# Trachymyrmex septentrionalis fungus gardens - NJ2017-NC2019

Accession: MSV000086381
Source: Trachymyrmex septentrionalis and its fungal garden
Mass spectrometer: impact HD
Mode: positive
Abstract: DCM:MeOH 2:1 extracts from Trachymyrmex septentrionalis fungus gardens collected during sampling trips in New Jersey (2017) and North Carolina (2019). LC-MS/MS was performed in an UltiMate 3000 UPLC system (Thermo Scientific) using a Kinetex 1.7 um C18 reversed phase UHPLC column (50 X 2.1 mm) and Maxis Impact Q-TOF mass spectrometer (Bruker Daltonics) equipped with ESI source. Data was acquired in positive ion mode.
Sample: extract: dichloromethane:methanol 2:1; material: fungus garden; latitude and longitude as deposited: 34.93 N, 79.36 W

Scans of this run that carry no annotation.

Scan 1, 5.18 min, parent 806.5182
- above 30% of base peak: 806.5179
- 10-30%: 317.2005
- below 10%: 99.0161 109.0731 119.0578 145.0785 153.0699 184.0528 203.1238 215.0877 249.0983 310.2983 335.2095 371.3172 471.2407 471.3441 497.2793 509.2810 509.3239 510.3286 511.3264 512.3286 513.2862 515.3303 803.4581 803.5208 804.4239 804.5352

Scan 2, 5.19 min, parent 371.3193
- above 30% of base peak: 89.0045 268.2865 292.2897 310.2990
- 10-30%: 95.0563 97.0361 109.0728 121.0750 135.0940 149.1097 269.2893 282.3024 293.2768 296.2824 311.2974 371.3192
- below 10%: 81.0381 82.0345 83.0549 93.0402 96.0523 97.0721 100.0470 107.0576 123.0906 137.1089 275.2597 312.3015

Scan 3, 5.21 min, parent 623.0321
- above 30% of base peak: 477.9846 540.0044 623.0314
- 10-30%: 393.9637 415.9664 455.9823 475.9900 558.0156
- below 10%: 289.9316 290.9175 331.9442 351.9517 413.9721 541.0051

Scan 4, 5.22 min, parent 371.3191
- above 30% of base peak: 89.0039 268.2871 292.2883 310.3004
- 10-30%: 93.0408 95.0556 96.0522 97.0349 97.0728 107.0580 109.0740 121.0748 149.1088 269.2892 282.3033 293.2755 296.2851 311.3011
- below 10%: 81.0387 82.0341 83.0543 100.0473 111.0886 123.0910 135.0925 163.1268 309.2662 371.3184

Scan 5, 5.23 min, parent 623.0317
- above 30% of base peak: 477.9861 540.0037 623.0317
- 10-30%: 331.9441 393.9645 415.9667 455.9822 475.9897 558.0148
- below 10%: 269.9236 289.9326 290.9159 291.9276 351.9506 353.9459 373.9553 413.9713 457.9754 478.9831 541.0082

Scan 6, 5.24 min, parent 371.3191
- above 30% of base peak: 89.0045 97.0352 268.2871 292.2878 310.2995
- 10-30%: 69.0359 83.0548 93.0398 95.0552 96.0522 97.0720 107.0576 109.0738 111.0898 121.0749 123.0905 135.0929 149.1107 163.1254 269.2902 282.3033 293.2766 296.2817 311.2992 371.3204
- below 10%: 81.0383 100.0478 111.0524

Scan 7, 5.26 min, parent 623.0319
- above 30% of base peak: 477.9859 540.0042 623.0312
- 10-30%: 321.2294 393.9634 413.9714 415.9667 455.9845 475.9904 558.0160
- below 10%: 289.9313 290.9167 322.2341 331.9443 351.9519 353.9486 457.9774 478.9838 541.0062

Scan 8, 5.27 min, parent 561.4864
- above 30% of base peak: 561.4870
- 10-30%: 95.0564 109.0737 307.2518 321.2695 419.3830 543.4758
- below 10%: 81.0385 107.0580 121.0752 123.0910 135.0937 137.1086 151.1253 165.1423 173.1124 195.1191 209.1367 293.2362 335.2855 405.3663 431.3838 433.3982 435.3439 449.3593 463.3740 525.4664 544.4805

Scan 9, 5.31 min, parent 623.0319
- above 30% of base peak: 477.9852 540.0045 623.0326
- 10-30%: 331.9445 393.9644 413.9706 415.9669 455.9820 475.9893 558.0150
- below 10%: 289.9306 291.9263 321.2290 351.9513 353.9469 373.9586 391.9669 457.9783 541.0057

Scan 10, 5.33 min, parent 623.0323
- above 30% of base peak: 477.9853 540.0048 623.0311
- 10-30%: 331.9442 393.9638 413.9715 415.9685 455.9828 475.9912 541.0079 558.0154
- below 10%: 125.9666 269.9232 287.9355 289.9315 290.9159 333.9402 351.9525 352.9369 373.9567 395.9621 457.9784 478.9842

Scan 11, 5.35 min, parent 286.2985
- above 30% of base peak: 268.2873 286.2986
- below 10%: 58.0314 62.0254 84.9970 109.0755 123.0934 128.1183 133.0796 185.1133 211.0970 244.0641 269.2925 284.2859

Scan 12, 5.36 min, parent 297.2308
- above 30% of base peak: 95.0564 183.1185
- 10-30%: 81.0388 109.0737 121.0753 135.0931 145.0779 169.1387 184.1220 251.2221
- below 10%: 79.0231 83.0541 91.0241 93.0414 97.0356 107.0568 113.0328 123.0910 125.0708 127.0493 131.0596 133.0774 153.1049 169.1018 181.1405 197.1146 279.2196 297.2273

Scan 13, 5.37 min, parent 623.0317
- above 30% of base peak: 477.9855 540.0043 623.0314
- 10-30%: 393.9633 413.9714 415.9662 455.9825 475.9909 558.0157
- below 10%: 287.9353 289.9318 291.9293 319.2147 331.9441 351.9522 373.9593 395.9628 457.9803 541.0078 559.0187

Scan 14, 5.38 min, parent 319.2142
- above 30% of base peak: 319.2138
- 10-30%: 131.0623 145.0774 149.0732 317.1985
- below 10%: 81.0391 93.0415 95.0557 105.0421 107.0574 109.0732 119.0612 121.0750 133.0766 143.0662 147.0952 155.0651 159.0931 169.0787 171.0962 173.1126 187.1293 197.1164 201.1059 253.1772 255.1612 271.1922 317.1637

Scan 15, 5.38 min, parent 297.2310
- above 30% of base peak: 183.1186
- 10-30%: 81.0388 93.0405 95.0562 107.0579 109.0736 121.0755 135.0926 153.1051 169.1382 251.2223
- below 10%: 67.0205 69.0366 79.0229 83.0181 83.0546 91.0246 97.0367 97.0714 113.0331 131.0613 141.1040 145.0785 163.0924 184.1217 233.2114

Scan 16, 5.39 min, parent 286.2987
- above 30% of base peak: 268.2861 286.2987
- below 10%: 105.0434 133.0777 143.0643 147.0968 161.1158 199.1291 269.2890 284.2829

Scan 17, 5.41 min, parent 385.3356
- above 30% of base peak: 268.2872 292.2883 310.3001
- 10-30%: 83.0545 95.0565 97.0360 97.0722 103.0224 109.0737 149.1101 269.2907 311.2989 385.3357
- below 10%: 69.0371 81.0388 85.0093 93.0409 96.0523 101.0426 107.0578 111.0537 111.0899 121.0752 123.0913 135.0933 282.3033 293.2809 312.3008

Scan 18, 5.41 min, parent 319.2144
- above 30% of base peak: 319.2137
- 10-30%: 133.0767 149.0718 271.1907 317.1978
- below 10%: 91.0234 105.0456 109.0721 119.0594 121.0750 129.0461 131.0588 145.0757 147.0940 155.0643 156.0685 157.0777 160.0950 163.0894 171.0969 173.1100 175.0923 178.0595 183.0999 187.1292 197.1123 201.1469 253.1808

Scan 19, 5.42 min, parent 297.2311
- above 30% of base peak: 183.1185
- 10-30%: 81.0387 93.0403 95.0561 107.0577 109.0742 121.0753 135.0930 153.1054 169.1379 184.1223 251.2231
- below 10%: 67.0212 69.0369 79.0229 83.0547 91.0245 97.0362 111.0531 113.0331 123.0909 131.0612 141.1043 145.0782 149.0728 149.1110 151.1259 233.2094

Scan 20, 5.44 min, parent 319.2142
- above 30% of base peak: 319.2144
- 10-30%: 119.0577 131.0605 149.0724 163.0911 317.2013
- below 10%: 91.0235 93.0380 105.0410 107.0582 109.0752 123.0523 133.0804 135.0928 143.0609 145.0812 149.1080 159.0992 160.0997 161.1121 171.0946 173.0766 173.1114 175.0907 185.1096 189.0579 253.1793 271.1935

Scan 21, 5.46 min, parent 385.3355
- above 30% of base peak: 268.2870 310.3001
- 10-30%: 95.0564 97.0359 97.0721 269.2901 292.2881 311.2990 385.3355
- below 10%: 69.0369 81.0389 83.0544 85.0093 93.0408 96.0522 101.0427 103.0223 107.0578 109.0734 111.0897 121.0754 123.0917 135.0924 149.1101 163.1269 282.3034 293.2847 312.3016

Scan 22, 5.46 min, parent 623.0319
- above 30% of base peak: 477.9860 540.0045 623.0318
- 10-30%: 393.9634 413.9718 415.9653 455.9835 475.9895 558.0161
- below 10%: 125.9656 269.9234 287.9357 289.9319 291.9280 329.9493 331.9443 351.9514 353.9456 457.9771 541.0071

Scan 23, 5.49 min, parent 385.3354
- above 30% of base peak: 268.2871 292.2884 310.2998
- 10-30%: 83.0547 95.0564 97.0357 97.0726 103.0220 109.0739 269.2905 311.2990 385.3354
- below 10%: 69.0368 81.0386 85.0089 93.0404 96.0519 101.0425 107.0578 111.0901 121.0753 123.0917 135.0926 149.1096 275.2616 282.3032 293.2821 312.3008

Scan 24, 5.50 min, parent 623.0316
- above 30% of base peak: 477.9848 540.0041 623.0312
- 10-30%: 331.9434 393.9630 413.9711 415.9660 455.9829 475.9904 558.0144
- below 10%: 269.9249 289.9309 351.9509 457.9749 478.9846 541.0058

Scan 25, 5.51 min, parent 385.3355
- above 30% of base peak: 268.2870 310.2997
- 10-30%: 97.0358 97.0720 269.2900 292.2884 311.2988 385.3354
- below 10%: 69.0368 81.0388 83.0545 85.0088 93.0407 95.0565 96.0519 101.0426 103.0223 107.0582 109.0739 111.0534 111.0898 121.0754 123.0911 135.0922 149.1094 282.3039 293.2782 312.3008

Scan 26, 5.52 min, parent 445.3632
- above 30% of base peak: 107.0579 109.0739 173.0762 175.0917 191.0873 269.1773 287.1880 409.3399 427.3515 445.3635
- 10-30%: 81.0389 95.0563 121.0754 133.0767 135.0925 145.0778 147.0939 157.0798 159.0948 161.0745 161.1099 251.1648 273.1720 288.1923 315.2220 410.3440 428.3556 443.3354

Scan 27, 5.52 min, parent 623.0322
- above 30% of base peak: 477.9850 540.0046 623.0317
- 10-30%: 331.9449 393.9628 413.9694 415.9667 455.9834 475.9901 558.0160
- below 10%: 289.9314 290.9173 291.9267 351.9532 457.9783 478.9844 541.0069

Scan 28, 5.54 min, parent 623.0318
- above 30% of base peak: 477.9858 540.0041 623.0315
- 10-30%: 331.9450 393.9630 413.9710 415.9682 455.9815 475.9907 558.0147
- below 10%: 289.9318 351.9522 353.9459 395.9596 457.9786 478.9844 541.0076

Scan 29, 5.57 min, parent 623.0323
- above 30% of base peak: 477.9858 540.0039 558.0147 623.0314
- 10-30%: 331.9458 393.9635 413.9712 415.9671 455.9830 475.9907 541.0052
- below 10%: 125.9662 269.9238 287.9357 289.9328 290.9152 291.9272 311.9395 329.9468 333.9399 351.9526 353.9462 373.9552 395.9588 457.9764 559.0167

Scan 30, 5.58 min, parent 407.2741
- above 30% of base peak: 145.0055 177.0348
- 10-30%: 178.0375
- below 10%: 117.0071 123.0910 146.0084 149.0368

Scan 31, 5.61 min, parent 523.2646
- above 30% of base peak: 523.2645
- 10-30%: 425.3471 481.2868
- below 10%: 109.0730 123.0909 133.0776 135.0924 143.0621 145.0774 149.1106 157.0797 159.0957 161.1108 167.0509 173.1116 207.0841 211.0759 221.1040 235.1158 299.1904 365.3113 382.3413 383.3232 426.3501 431.3507 481.3560 482.2965 521.3322

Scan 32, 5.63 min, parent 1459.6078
- above 30% of base peak: 1459.6072
- below 10%: 121.0381 135.0591 147.0921 165.0686 184.0529 193.1079 205.1047 231.1194 249.1332 297.1348 301.1693 305.1476 317.2002 461.2375 599.2452 625.2438 711.2875 712.3087 797.3257 799.3461 857.3547 883.3669 884.3750 969.4081 1055.4327 1141.4836 1201.4855

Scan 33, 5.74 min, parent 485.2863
- above 30% of base peak: 133.0767 149.0733
- 10-30%: 91.0245 134.0803 483.3053
- below 10%: 105.0418 111.0533 127.0498 147.0577 150.0772 153.0688 171.0808

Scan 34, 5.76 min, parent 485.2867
- above 30% of base peak: 133.0768 149.0735
- 10-30%: 91.0243 134.0803
- below 10%: 105.0420 109.0372 111.0533 127.0500 147.0574 150.0767 153.0688 171.0808 189.0927 469.3259 483.3047

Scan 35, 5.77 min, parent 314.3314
- above 30% of base peak: 314.3312
- 10-30%: 296.3197
- below 10%: 58.0318 297.3240

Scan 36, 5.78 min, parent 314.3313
- above 30% of base peak: 314.3313
- 10-30%: 296.3197
- below 10%: 58.0316 85.0713 297.3231

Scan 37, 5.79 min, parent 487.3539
- above 30% of base peak: 487.3571
- 10-30%: 133.0765 469.3264
- below 10%: 91.0243 95.0563 105.0421 109.0726 111.0535 121.0752 127.0488 134.0793 135.0923 137.1092 147.0575 149.0732 149.1102 153.0695 171.0808 191.1610 305.1467 381.3060 382.3126 423.3214 424.3271 427.3153 470.3311 471.3347 485.3167

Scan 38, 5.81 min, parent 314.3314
- above 30% of base peak: 314.3312
- 10-30%: 296.3199
- below 10%: 58.0319 85.0702 297.3228

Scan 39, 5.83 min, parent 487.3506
- above 30% of base peak: 469.3270 470.3298 487.3564
- 10-30%: 133.0763 423.3214 424.3260
- below 10%: 95.0561 107.0580 109.0738 121.0749 123.0909 134.0783 137.1086 149.0734 157.0748 159.0959 187.1285 191.1609 285.1756 299.1870 331.1842 339.2560 381.3044 427.3130 471.3309 484.3448 485.1147 485.3175

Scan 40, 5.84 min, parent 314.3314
- above 30% of base peak: 314.3313
- 10-30%: 296.3197
- below 10%: 58.0304 282.3054 297.3230

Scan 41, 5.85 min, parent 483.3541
- above 30% of base peak: 383.3232 384.3257 469.3275 481.3266
- 10-30%: 81.0384 105.0422 107.0549 109.0734 119.0588 121.0751 133.0767 147.0573 157.0791 159.0951 255.1605 423.3259 437.2595 451.2767 452.2775
- below 10%: 95.0555 123.0909 135.0927 143.0612 149.0721 189.1453 237.1470 422.3337 480.3749

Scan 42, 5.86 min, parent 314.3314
- above 30% of base peak: 314.3311
- 10-30%: 296.3198
- below 10%: 58.0318 297.3231

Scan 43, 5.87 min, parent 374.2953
- above 30% of base peak: 374.2955
- 10-30%: 157.0786 159.0966 251.1626
- below 10%: 81.0371 95.0560 102.0632 109.0725 121.0397 123.0909 137.1096 142.0535 163.1282 183.1024 225.1468 237.1486 252.1735 266.2722 284.2845 312.2761 372.3695

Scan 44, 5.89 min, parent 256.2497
- above 30% of base peak: 256.2497
- 10-30%: 88.0453 102.0631
- below 10%: 67.0208 69.0385 71.0535 72.0492 74.0270 81.0383 83.0549 89.0489 103.0663 109.0733 114.0640 116.0805 130.0983 144.1147 158.1315 172.1507 186.1670

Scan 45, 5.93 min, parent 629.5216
- above 30% of base peak: 314.3320 517.3946 629.5223
- 10-30%: 315.3358 317.1991 363.2662 431.3295 475.3977 627.4248
- below 10%: 89.0301 121.0746 133.0614 140.0811 149.1095 171.0951 173.1127 189.1462 253.1826 269.1783 299.1896 315.1834 333.1979 415.2492 476.3999 518.3959 566.2502 626.2747 626.4456

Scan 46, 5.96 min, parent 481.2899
- above 30% of base peak: 355.2161 481.2889
- 10-30%: 168.0448
- below 10%: 81.0385 95.0556 109.0741 123.0549 123.0900 131.0602 133.0775 137.0725 140.0466 145.0789 147.0574 149.0730 153.0683 167.0490 207.0807 356.2188 357.2218 373.2241 383.3229 478.2592 478.3415 479.3078 479.3414

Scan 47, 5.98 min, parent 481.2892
- above 30% of base peak: 168.0449 355.2163 481.2899
- 10-30%: 140.0473 147.0576 356.2200 479.3159
- below 10%: 95.0554 97.0374 109.0730 111.0887 123.0907 133.0623 133.0754 135.0926 137.1084 149.0733 151.0523 153.0684 165.0709 167.0472 169.0477 207.0831 357.2191 383.3222 415.3434 478.2971 478.3312

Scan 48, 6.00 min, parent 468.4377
- above 30% of base peak: 311.2837 368.3441 468.4372
- 10-30%: 312.2877 328.3115 369.3487
- below 10%: 102.0638 123.0910 133.0766 329.3150 465.3314 466.2940 466.3384

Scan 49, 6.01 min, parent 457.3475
- above 30% of base peak: 455.3474 457.3458
- below 10%: 123.0920 149.1100 173.1122 421.3396 437.3365 438.3376 439.3512

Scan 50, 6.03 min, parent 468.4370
- above 30% of base peak: 311.2845 368.3444 468.4369
- 10-30%: 102.0631 312.2880 328.3116 369.3483
- below 10%: 123.0918 133.0760 412.3676 453.3316 465.3364 466.3343

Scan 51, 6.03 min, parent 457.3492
- above 30% of base peak: 455.3473 457.3452
- 10-30%: 421.3409
- below 10%: 95.0569 109.0738 119.0600 121.0751 133.0763 135.0931 137.1079 149.1092 159.0936 161.1117 165.0697 173.1113 175.1284 187.1286 189.1439 193.1395 199.1294 215.1255 403.3305 422.3420 423.3184 437.3359 438.3397 439.3503 440.3546
